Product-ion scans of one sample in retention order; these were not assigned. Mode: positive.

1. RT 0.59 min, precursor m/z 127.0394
81.0697 <9> 84.9604 <27> 108.9631 <6> 117.9653 <5> 127.0398 <100>

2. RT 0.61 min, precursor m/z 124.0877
79.0554 <5> 84.9606 <10> 114.9657 <8> 118.0393 <15> 124.0877 <100>

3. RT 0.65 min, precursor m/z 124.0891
79.0545 <6> 81.0693 <7> 84.0439 <5> 89.1154 <12> 97.1044 <5> 112.0299 <7> 118.0327 <7> 121.0145 <8> 124.0874 <100>

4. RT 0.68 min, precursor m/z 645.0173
177.9714 <14> 264.0008 <12> 282.9816 <13> 311.0888 <9> 315.1137 <10> 334.9105 <9> 373.0781 <9> 423.9244 <12> 443.8053 <12> 478.9492 <13> 511.2213 <20> 519.0344 <11> 519.1015 <13> 548.9190 <13> 559.6860 <11> 570.0107 <10> 640.9766 <13> 645.0125 <100>

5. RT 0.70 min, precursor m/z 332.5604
97.0282 <4> 105.0325 <6> 123.0549 <8> 136.0638 <12> 149.0603 <100> 150.0623 <10>

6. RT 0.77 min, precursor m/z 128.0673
86.0219 <25> 88.0234 <22> 97.0087 <12> 97.0297 <26> 97.9897 <15> 113.0536 <16> 128.0693 <100>

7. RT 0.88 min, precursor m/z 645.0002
115.0385 <78> 254.9148 <62> 337.8963 <68> 342.0054 <76> 374.9885 <76> 382.8588 <78> 419.9965 <81> 423.0042 <100> 456.3862 <70> 463.0148 <65> 464.3177 <89> 481.0145 <68> 481.1514 <70> 528.1542 <73> 534.7021 <68> 551.8345 <65> 624.0496 <70> 640.8352 <73>

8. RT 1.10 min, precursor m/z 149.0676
77.0410 <15> 84.9615 <17> 95.0528 <19> 105.0342 <100> 105.1055 <23> 106.0404 <20> 130.0122 <11> 131.0098 <10> 131.9289 <14> 132.0049 <24> 132.9777 <19> 135.0294 <14> 136.9506 <14>

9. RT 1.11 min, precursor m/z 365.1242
115.1111 <68> 135.1165 <38> 149.0237 <54> 169.0194 <72> 182.9705 <46> 191.0252 <100> 206.1124 <40> 222.0799 <36> 239.0102 <50> 256.9041 <32> 277.0495 <50> 296.0892 <36> 317.9852 <40> 329.0975 <46> 337.1882 <62> 340.9149 <46> 357.9118 <42> 363.2117 <34>

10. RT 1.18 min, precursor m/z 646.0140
242.9449 <3> 337.1079 <11> 356.9662 <4> 468.2137 <3> 515.9916 <4> 527.9169 <3> 548.9510 <4> 557.0048 <3> 575.0964 <3> 644.0121 <100>

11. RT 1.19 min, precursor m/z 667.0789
201.9735 <6> 204.9705 <6> 244.9351 <8> 250.9716 <6> 296.9732 <6> 413.9941 <7> 440.0994 <6> 441.8969 <9> 450.9349 <5> 477.9907 <10> 479.1176 <7> 605.9506 <5> 609.7629 <7> 621.9186 <5> 622.0234 <100> 623.0483 <10> 642.0729 <6> 660.7595 <5>

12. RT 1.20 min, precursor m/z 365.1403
117.0867 <3> 187.9871 <4> 213.0807 <8> 231.9863 <4> 292.9526 <4> 299.1989 <6> 319.1996 <3> 324.0430 <4> 331.0584 <4> 332.8861 <3> 337.1956 <6> 339.2157 <6> 342.2392 <3> 348.0758 <4> 365.1360 <100>

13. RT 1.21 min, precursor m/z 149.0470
105.0349 <100> 136.0144 <21>

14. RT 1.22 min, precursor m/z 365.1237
83.0846 <58> 149.0309 <58> 164.9866 <69> 205.8818 <51> 233.0770 <42> 283.0441 <53> 298.6768 <71> 308.9260 <56> 323.0300 <60> 337.2053 <100> 341.1954 <44> 355.2137 <44> 363.0342 <56> 363.1753 <44>

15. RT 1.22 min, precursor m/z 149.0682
95.0485 <30> 105.0343 <100> 106.0385 <39> 121.0235 <20> 122.0194 <23> 126.9646 <29> 130.0094 <28> 130.0892 <34> 131.0011 <31> 131.9972 <30>

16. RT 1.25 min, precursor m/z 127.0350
82.0674 <32> 84.9595 <100> 109.0272 <23> 116.0043 <12> 118.9682 <13> 120.9801 <15> 122.9852 <19> 125.0224 <20>

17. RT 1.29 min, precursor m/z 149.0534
95.0511 <9> 98.0197 <19> 104.0095 <7> 105.0347 <100> 118.0645 <9> 121.1009 <8> 128.0526 <18> 130.0101 <12> 132.0059 <21>

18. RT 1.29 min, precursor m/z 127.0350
81.0339 <6> 84.9602 <36> 85.0544 <6> 102.9689 <5> 103.0426 <7> 108.0446 <4> 109.0324 <8> 117.0373 <5> 127.0386 <100>

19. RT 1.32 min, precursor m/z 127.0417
84.0473 <2> 84.9596 <18> 102.9671 <4> 103.9735 <2> 108.0456 <3> 109.0639 <3> 109.0955 <2> 110.0525 <3> 116.9690 <5> 127.0394 <100>

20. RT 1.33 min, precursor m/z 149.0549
105.0337 <19> 109.0317 <2> 128.0571 <2> 130.0834 <3> 132.0038 <4> 132.0533 <2> 132.9780 <4> 133.9135 <1> 134.0132 <2> 139.0355 <2> 140.9815 <3> 144.9841 <2> 149.0586 <100>

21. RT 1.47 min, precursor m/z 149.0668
77.0409 <6> 88.0819 <8> 105.0339 <100> 106.0355 <8> 110.1044 <6> 117.0340 <12> 119.0222 <12> 128.0238 <6> 132.0052 <7> 133.0530 <6> 135.0381 <7> 138.0346 <17> 138.9566 <6>

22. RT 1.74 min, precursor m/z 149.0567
105.0323 <100> 106.0385 <15> 121.0316 <13> 122.0163 <15> 130.0666 <16> 130.0868 <23> 134.9789 <16> 146.0259 <19>

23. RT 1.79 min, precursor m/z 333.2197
105.0342 <6> 149.0609 <100> 150.0654 <7> 187.0080 <4> 206.1154 <13> 207.1167 <5> 275.1748 <23> 281.0709 <3> 333.2156 <26>

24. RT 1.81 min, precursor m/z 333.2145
105.0363 <7> 149.0278 <4> 149.0587 <100> 150.0629 <10> 151.1008 <4> 206.1176 <14> 275.1754 <25> 276.1758 <3> 303.2364 <3> 308.3077 <4> 333.2182 <10>

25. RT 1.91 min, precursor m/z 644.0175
125.9944 <4> 149.0620 <7> 185.0300 <2> 285.0662 <2> 288.9941 <2> 306.1385 <3> 337.1015 <6> 337.2031 <2> 508.6044 <2> 550.4826 <2> 554.9750 <2> 570.9867 <3> 572.9866 <3> 596.1619 <3> 641.0062 <11> 641.2650 <2> 642.0074 <3> 644.0092 <100>

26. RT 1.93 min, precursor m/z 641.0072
136.1564 <36> 234.9984 <35> 250.9908 <36> 301.3663 <40> 309.3835 <40> 322.0212 <37> 327.0930 <41> 327.8990 <32> 342.8710 <37> 445.0321 <43> 469.0043 <35> 502.4860 <33> 514.3594 <51> 543.1157 <48> 547.6407 <47> 563.2463 <39> 583.0357 <35> 641.0085 <100>

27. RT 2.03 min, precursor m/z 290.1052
97.0076 <9> 125.0048 <9> 127.0138 <7> 131.0284 <9> 134.9695 <9> 157.0798 <8> 163.0303 <8> 167.0275 <8> 179.0090 <11> 195.0997 <8> 242.1065 <19> 255.2138 <8> 271.2311 <9> 271.8226 <11> 284.9765 <7> 285.0622 <8> 286.0429 <10> 290.1062 <100>

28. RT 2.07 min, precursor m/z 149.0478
105.0340 <100> 106.0381 <19> 119.8849 <16> 122.0718 <19> 125.0033 <9> 132.0035 <14>

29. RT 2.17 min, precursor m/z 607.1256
123.0614 <7> 238.0464 <7> 261.1516 <8> 280.0167 <9> 291.1418 <20> 292.1513 <8> 337.1057 <100> 338.1065 <22> 339.1151 <10> 344.9996 <7> 360.9691 <7> 371.0925 <8> 447.0025 <8> 470.6630 <7> 477.0513 <7> 496.4458 <7> 553.7437 <7> 571.4519 <8>

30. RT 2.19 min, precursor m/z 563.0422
223.1357 <9> 258.1226 <9> 291.1448 <14> 292.9712 <9> 293.0124 <100> 294.0222 <9> 311.0231 <22> 326.9844 <9> 358.9870 <9> 363.0133 <11> 410.9438 <9> 440.0523 <11> 450.0428 <9> 463.2345 <11> 466.4988 <11> 484.9507 <9> 513.9264 <10> 532.5908 <12>

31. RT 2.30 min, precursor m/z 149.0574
88.9551 <2> 105.0334 <12> 105.0695 <4> 112.9585 <4> 116.9941 <4> 122.0220 <4> 132.0037 <4> 141.0918 <4> 149.0602 <100>

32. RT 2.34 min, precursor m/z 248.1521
84.0801 <21> 104.0674 <13> 112.1095 <21> 120.0551 <9> 124.0901 <18> 155.1182 <64> 199.0885 <11> 203.0802 <10> 211.0682 <9> 216.9863 <16> 225.0910 <100> 225.9791 <9> 227.1488 <36> 229.2056 <71> 231.1282 <11> 234.1561 <10> 240.1371 <17> 248.1516 <90>

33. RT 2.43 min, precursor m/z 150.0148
80.9905 <23> 98.9745 <20> 99.0042 <21> 105.0341 <100> 122.0191 <15> 126.9731 <20> 127.0313 <28> 128.9721 <15> 131.9972 <38> 134.9431 <21> 146.0258 <19> 150.0160 <84>

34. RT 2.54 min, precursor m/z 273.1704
105.0324 <6> 107.0490 <7> 116.0004 <7> 155.9976 <12> 159.0090 <11> 161.0153 <6> 162.1104 <10> 172.0343 <6> 179.0150 <7> 210.9495 <9> 219.0189 <7> 226.8681 <5> 228.1824 <7> 234.0469 <7> 250.9253 <5> 268.9710 <8> 270.0180 <7> 273.1681 <100>

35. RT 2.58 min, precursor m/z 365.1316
80.9477 <86> 120.0727 <51> 125.0978 <62> 178.0209 <49> 242.9547 <78> 243.0880 <65> 257.0206 <95> 270.9533 <76> 271.0437 <57> 273.1091 <43> 278.2015 <76> 286.7239 <43> 290.9703 <89> 305.1715 <49> 309.1597 <100> 336.2542 <43> 340.0025 <62> 362.9014 <57>

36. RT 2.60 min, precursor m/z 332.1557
105.0416 <14> 116.0072 <6> 145.0487 <4> 148.9789 <5> 149.0610 <100> 150.0624 <7> 163.0162 <5> 175.0351 <4> 187.9830 <8> 203.9861 <7> 207.1670 <6> 216.0122 <6> 223.0441 <7> 231.8673 <4> 232.9572 <11> 242.9312 <4> 274.0022 <4> 319.0788 <7>

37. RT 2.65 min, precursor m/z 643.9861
149.0638 <38> 151.0139 <100> 215.0201 <47> 288.0202 <41> 295.0912 <44> 359.8282 <39> 381.9373 <59> 388.4260 <44> 388.8511 <48> 436.8221 <47> 500.8034 <39> 525.1191 <44> 529.9039 <45> 535.9849 <36> 539.5125 <66> 553.4485 <42> 622.0331 <50> 641.5247 <41>

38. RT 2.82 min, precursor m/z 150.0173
95.0562 <19> 105.0339 <100> 106.0418 <25> 117.0303 <10> 122.0193 <33> 126.0455 <20> 129.9985 <12> 132.0046 <44> 133.0175 <17> 139.9811 <11> 146.0323 <24> 147.0738 <20> 150.0151 <77>

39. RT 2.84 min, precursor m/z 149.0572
84.9602 <7> 105.0337 <40> 121.0325 <8> 129.9999 <4> 132.0026 <8> 149.0605 <100>

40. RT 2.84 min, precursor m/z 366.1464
144.9884 <58> 185.0386 <47> 232.1062 <74> 237.0523 <53> 247.0554 <44> 250.1217 <40> 261.9337 <58> 276.0875 <44> 277.9773 <74> 288.0586 <58> 300.8623 <44> 318.1384 <40> 339.2284 <100> 343.0615 <51> 346.9892 <70> 349.7604 <70> 349.7933 <56> 363.1361 <42>

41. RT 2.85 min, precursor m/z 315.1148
99.0452 <3> 105.0352 <11> 149.0597 <100> 150.0622 <17> 252.0686 <3> 272.1167 <4>

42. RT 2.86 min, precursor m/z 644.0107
151.0091 <4> 178.9845 <4> 188.0198 <3> 261.0935 <4> 278.8289 <5> 379.1377 <4> 420.9843 <4> 438.1591 <5> 443.9495 <4> 452.4000 <5> 461.8227 <4> 497.1648 <4> 549.3289 <4> 580.8898 <4> 602.0183 <5> 622.0283 <5> 641.0035 <11> 644.0125 <100>

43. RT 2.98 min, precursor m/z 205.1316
84.9592 <5> 105.0335 <7> 124.0860 <6> 138.0552 <14> 143.9821 <9> 152.0333 <10> 160.9756 <7> 162.9848 <5> 173.0680 <10> 177.0103 <5> 178.1223 <35> 181.0348 <10> 183.0640 <9> 186.1632 <9> 186.9357 <5> 199.0111 <6> 202.0485 <7> 205.1288 <100>

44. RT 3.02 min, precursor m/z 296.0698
108.0615 <9> 119.0838 <10> 134.0582 <10> 136.0659 <12> 140.0167 <12> 149.1294 <8> 156.0054 <8> 161.0476 <8> 190.1025 <21> 198.0214 <14> 204.0163 <9> 209.1143 <9> 236.0512 <14> 238.9820 <13> 241.0572 <11> 271.8081 <9> 278.2172 <12> 296.0673 <100>

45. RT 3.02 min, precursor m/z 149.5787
77.0601 <25> 105.0334 <100> 121.9896 <23> 132.0022 <16> 133.9726 <16>

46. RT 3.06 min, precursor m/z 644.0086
229.0678 <6> 236.1086 <6> 288.9637 <7> 314.9874 <8> 315.1202 <6> 319.0362 <6> 393.9693 <5> 424.1109 <6> 518.0160 <5> 533.4894 <5> 552.0099 <6> 561.1349 <5> 603.6512 <7> 607.9114 <5> 621.8572 <6> 622.9687 <5> 641.0042 <13> 644.0081 <100>

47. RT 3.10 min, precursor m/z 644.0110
96.9207 <8> 163.1328 <10> 245.1173 <8> 299.0523 <9> 331.1267 <9> 337.1100 <16> 362.6823 <8> 396.1540 <11> 399.1012 <11> 415.0462 <8> 475.9240 <11> 538.0020 <8> 571.0394 <9> 602.0154 <15> 603.0189 <14> 641.0075 <10> 641.5099 <9> 644.0151 <100>

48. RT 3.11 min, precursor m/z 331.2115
105.0356 <4> 143.0057 <3> 149.0198 <3> 149.0599 <100> 150.0621 <8> 157.0865 <4> 173.1294 <3> 215.9424 <5> 247.2505 <3> 257.1963 <3> 260.9327 <3> 269.1567 <4> 273.0044 <4> 286.7244 <5> 298.9895 <3> 301.0711 <6> 306.9755 <3> 329.1926 <14>

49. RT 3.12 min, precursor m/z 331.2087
105.0346 <7> 149.0383 <6> 149.0599 <100> 150.0618 <9> 260.0811 <3> 263.0708 <5> 287.0846 <3> 315.1116 <5> 329.1051 <3> 329.1982 <10> 331.2080 <76>

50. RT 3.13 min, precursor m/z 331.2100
105.0436 <3> 149.0592 <91> 150.0603 <3> 258.0901 <3> 321.0370 <3> 324.9220 <3> 329.1989 <10> 331.2099 <100>

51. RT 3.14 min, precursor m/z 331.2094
110.9824 <2> 115.0009 <2> 149.0602 <60> 150.0649 <5> 234.9759 <2> 238.8817 <3> 245.0677 <2> 263.2213 <2> 329.1919 <12> 331.2097 <100>

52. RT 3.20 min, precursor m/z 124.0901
84.0642 <7> 84.9588 <11> 105.0352 <6> 124.0874 <100>

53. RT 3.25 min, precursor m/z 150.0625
75.0416 <20> 91.0574 <16> 98.9994 <12> 105.0338 <100> 106.0377 <9> 117.9688 <16> 119.0173 <28> 126.0349 <20> 128.0165 <13> 130.9894 <12> 132.0046 <10> 150.0633 <39>

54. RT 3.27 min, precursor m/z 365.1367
125.0380 <8> 188.9805 <8> 202.9526 <6> 206.0329 <6> 235.1031 <8> 238.9124 <5> 241.0652 <5> 261.0757 <5> 272.7564 <9> 272.9526 <7> 309.9181 <6> 325.6876 <6> 337.1958 <5> 340.2265 <7> 346.2928 <7> 347.0685 <6> 363.1693 <5> 365.1321 <100>

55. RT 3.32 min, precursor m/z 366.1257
136.9466 <97> 156.0757 <71> 159.9537 <66> 161.1361 <74> 180.0578 <87> 181.0979 <71> 206.9693 <55> 215.9711 <76> 218.0744 <63> 235.9658 <71> 253.9335 <61> 262.1376 <71> 271.2016 <76> 274.9182 <79> 281.0354 <100> 313.0562 <63> 342.9061 <63> 350.9810 <66>

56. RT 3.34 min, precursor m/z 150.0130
80.0486 <30> 95.0518 <29> 105.0329 <100> 107.0238 <31> 113.0725 <17> 119.0163 <28> 121.0316 <34> 134.0720 <17> 146.0495 <28> 150.0157 <39>

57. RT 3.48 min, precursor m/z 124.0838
79.0527 <5> 81.0342 <8> 84.9586 <11> 97.0064 <5> 121.0323 <5> 124.0865 <100>

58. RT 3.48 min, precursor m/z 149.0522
79.0570 <18> 95.0886 <15> 105.0327 <100> 106.0305 <15> 130.0881 <37> 134.9981 <16> 146.0331 <12>

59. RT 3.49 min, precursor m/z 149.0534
105.0340 <100> 106.0387 <23> 118.8899 <20> 130.0819 <18> 132.1035 <60> 137.0541 <25> 145.0079 <20>

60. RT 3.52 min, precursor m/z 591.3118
144.9353 <9> 195.0315 <10> 250.9646 <10> 285.0632 <9> 315.8705 <9> 337.1098 <17> 343.1643 <92> 344.1701 <19> 466.2276 <9> 467.2480 <12> 478.4292 <9> 487.0517 <9> 490.9784 <9> 523.0786 <9> 524.0825 <14> 566.1981 <9> 579.7311 <12> 591.3190 <100>

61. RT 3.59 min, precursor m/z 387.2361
97.0686 <8> 160.9197 <7> 185.1050 <6> 202.9991 <8> 203.9863 <8> 204.8927 <8> 215.0679 <8> 217.9694 <10> 243.1406 <8> 252.1340 <8> 274.3059 <8> 274.9785 <7> 282.9739 <13> 304.8921 <7> 304.9197 <9> 332.1846 <7> 342.1841 <7> 387.2377 <100>

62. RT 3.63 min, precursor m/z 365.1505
83.0197 <62> 165.0285 <74> 177.9856 <91> 184.9216 <74> 207.0535 <76> 215.1000 <74> 222.0612 <76> 228.9711 <62> 245.0997 <74> 293.8056 <94> 298.0927 <76> 302.9105 <74> 310.0685 <100> 337.2046 <71> 343.1750 <65> 345.2063 <88> 352.3221 <76> 354.0138 <85>

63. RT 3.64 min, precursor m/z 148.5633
77.0381 <19> 88.0111 <11> 93.0234 <14> 105.0334 <100> 108.9720 <14> 122.0156 <18>

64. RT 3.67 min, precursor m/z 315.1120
105.0349 <15> 149.0612 <100> 150.0625 <18> 151.0694 <4>

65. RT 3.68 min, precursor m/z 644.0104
140.0661 <7> 161.0031 <10> 181.1073 <10> 225.0394 <9> 273.0569 <9> 303.1877 <13> 343.0189 <7> 382.9628 <9> 442.8836 <7> 451.0299 <8> 455.9756 <12> 511.9703 <7> 531.3641 <9> 531.5694 <9> 571.4324 <9> 584.0181 <10> 595.2338 <9> 644.0139 <100>

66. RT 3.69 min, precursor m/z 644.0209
145.0282 <4> 177.0900 <4> 228.0708 <6> 232.9223 <4> 243.9616 <4> 265.0193 <4> 318.8749 <5> 358.1636 <4> 423.0284 <5> 431.4544 <8> 459.8989 <4> 514.8853 <5> 553.6934 <4> 584.9584 <4> 602.0609 <5> 604.1339 <5> 640.9928 <4> 644.0115 <100>

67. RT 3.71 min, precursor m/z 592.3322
179.0057 <4> 190.9603 <4> 211.1221 <4> 225.1310 <4> 269.1287 <5> 282.1559 <4> 283.1518 <5> 284.1530 <5> 300.1534 <3> 343.1660 <100> 344.1689 <26> 409.0516 <4> 418.0383 <3> 466.2254 <5> 467.2401 <6> 585.7354 <3> 589.3030 <4> 590.3155 <4>

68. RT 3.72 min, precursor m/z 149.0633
105.0332 <18> 106.0403 <2> 130.0459 <2> 130.0820 <2> 132.0045 <4> 132.0892 <3> 146.0310 <3> 149.0597 <100>

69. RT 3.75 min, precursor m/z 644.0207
188.8516 <4> 226.9092 <5> 303.1474 <4> 337.0512 <4> 407.8913 <4> 441.8743 <5> 461.1141 <4> 502.0212 <5> 540.0165 <4> 546.2787 <5> 564.1971 <5> 579.8568 <4> 586.0403 <6> 622.0479 <7> 641.0147 <10> 641.5120 <6> 641.6195 <4> 644.0136 <100>

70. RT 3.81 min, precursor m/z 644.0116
177.0854 <6> 179.0390 <5> 197.0812 <6> 266.9758 <5> 293.9135 <5> 324.0627 <5> 335.0920 <5> 335.2168 <6> 337.1044 <5> 339.0926 <5> 466.9400 <5> 514.8397 <5> 558.0336 <6> 588.0770 <5> 628.9465 <6> 640.9951 <10> 642.1655 <5> 644.0088 <100>

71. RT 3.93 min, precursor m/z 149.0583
88.9550 <4> 105.0320 <27> 122.0199 <7> 125.0327 <5> 131.9302 <5> 132.9470 <6> 149.0580 <100>

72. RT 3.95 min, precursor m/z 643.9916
200.1516 <57> 205.9631 <55> 213.1030 <69> 239.1136 <60> 243.1161 <62> 246.8661 <64> 256.9284 <60> 296.9819 <62> 307.3833 <55> 333.1573 <83> 389.0791 <64> 433.3068 <57> 449.9755 <60> 465.9954 <60> 476.1154 <81> 496.1863 <60> 579.9471 <100> 602.0122 <64>

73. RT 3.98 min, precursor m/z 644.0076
200.0969 <11> 227.0606 <8> 230.9009 <8> 231.8842 <9> 240.1023 <9> 254.0335 <11> 335.8608 <9> 337.1080 <12> 358.0103 <9> 480.1251 <14> 491.0462 <8> 501.0591 <9> 526.7722 <13> 591.9367 <8> 596.8895 <10> 602.0348 <12> 640.9880 <19> 644.0121 <100>

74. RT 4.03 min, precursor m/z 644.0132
197.0182 <12> 221.1235 <9> 266.8447 <10> 271.9756 <10> 281.1094 <11> 299.0363 <12> 323.9377 <9> 337.1020 <21> 388.9894 <11> 394.1456 <12> 405.1651 <9> 419.4968 <11> 454.2781 <11> 540.0052 <9> 544.6286 <9> 641.0071 <18> 641.6310 <11> 644.0078 <100>

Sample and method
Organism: Homo sapiens
Mass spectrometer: impact
Sample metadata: time: day 12; clinical group: healthy; material: feces; method: C18 reverse phase, ESI positive, Maxis Impact HD; extract: ethanol-water (9:1)
Study: Malawi Legume Study
